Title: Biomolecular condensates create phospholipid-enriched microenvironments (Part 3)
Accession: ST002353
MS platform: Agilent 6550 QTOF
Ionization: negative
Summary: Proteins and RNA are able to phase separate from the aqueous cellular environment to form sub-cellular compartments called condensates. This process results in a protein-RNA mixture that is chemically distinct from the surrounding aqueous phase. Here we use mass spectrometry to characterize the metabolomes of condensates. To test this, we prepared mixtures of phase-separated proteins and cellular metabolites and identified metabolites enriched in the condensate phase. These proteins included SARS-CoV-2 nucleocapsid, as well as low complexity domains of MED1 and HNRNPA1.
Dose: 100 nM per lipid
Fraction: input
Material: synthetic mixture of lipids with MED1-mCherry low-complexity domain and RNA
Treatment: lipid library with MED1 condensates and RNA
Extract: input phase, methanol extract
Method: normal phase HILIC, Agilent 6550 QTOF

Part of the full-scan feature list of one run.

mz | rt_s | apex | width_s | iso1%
267.014 | 1543 | 3.7e4 | 21 | -
311.021 | 1543 | 3.2e4 | 21 | -
222.011 | 1543 | 1.6e4 | 27 | -
269.005 | 1543 | 7.8e3 | 14 | -
277.999 | 1543 | 6.0e3 | 16 | -
463.181 | 1543 | 5.6e3 | 16 | -
278.996 | 1543 | 4.7e3 | 13 | -
266.017 | 1544 | 3.1e4 | 20 | -
208.992 | 1544 | 2.2e4 | 33 | -
223.011 | 1544 | 2.1e4 | 34 | -
265.028 | 1544 | 1.5e4 | 21 | -
251.007 | 1544 | 8.4e3 | 20 | -
268.013 | 1544 | 7.9e3 | 21 | -
127.002 | 1544 | 7.2e3 | 36 | -
259.000 | 1544 | 4.6e3 | 12 | -
280.037 | 1544 | 3.9e3 | 6 | -
321.004 | 1544 | 3.8e3 | 15 | -
403.015 | 1544 | 3.1e3 | 8 | -
354.031 | 1545 | 1.4e4 | 21 | -
195.099 | 1545 | 2.8e3 | 7 | -
235.041 | 1546 | 1.2e4 | 16 | -
605.155 | 1546 | 8.0e3 | 22 | -
215.041 | 1546 | 7.6e3 | 8 | -
308.037 | 1546 | 5.7e3 | 10 | -
665.093 | 1546 | 4.5e3 | 12 | -
447.038 | 1546 | 3.3e3 | 7 | -
679.109 | 1547 | 6.0e3 | 15 | -
717.063 | 1548 | 5.1e3 | 12 | -
337.016 | 1548 | 3.5e3 | 13 | -
233.043 | 1549 | 2.6e4 | 21 | -
191.035 | 1549 | 1.2e4 | 15 | -
703.051 | 1549 | 3.8e3 | 6 | -
133.030 | 1549 | 3.6e3 | 6 | -
281.036 | 1550 | 4.9e3 | 6 | -
146.013 | 1550 | 4.5e3 | 13 | -
144.032 | 1550 | 3.7e3 | 9 | -
103.023 | 1551 | 2.0e4 | 48 | -
42.002 | 1551 | 1.9e4 | 140 | -
295.161 | 1551 | 1.1e4 | 11 | -
346.170 | 1551 | 4.1e3 | 5 | -
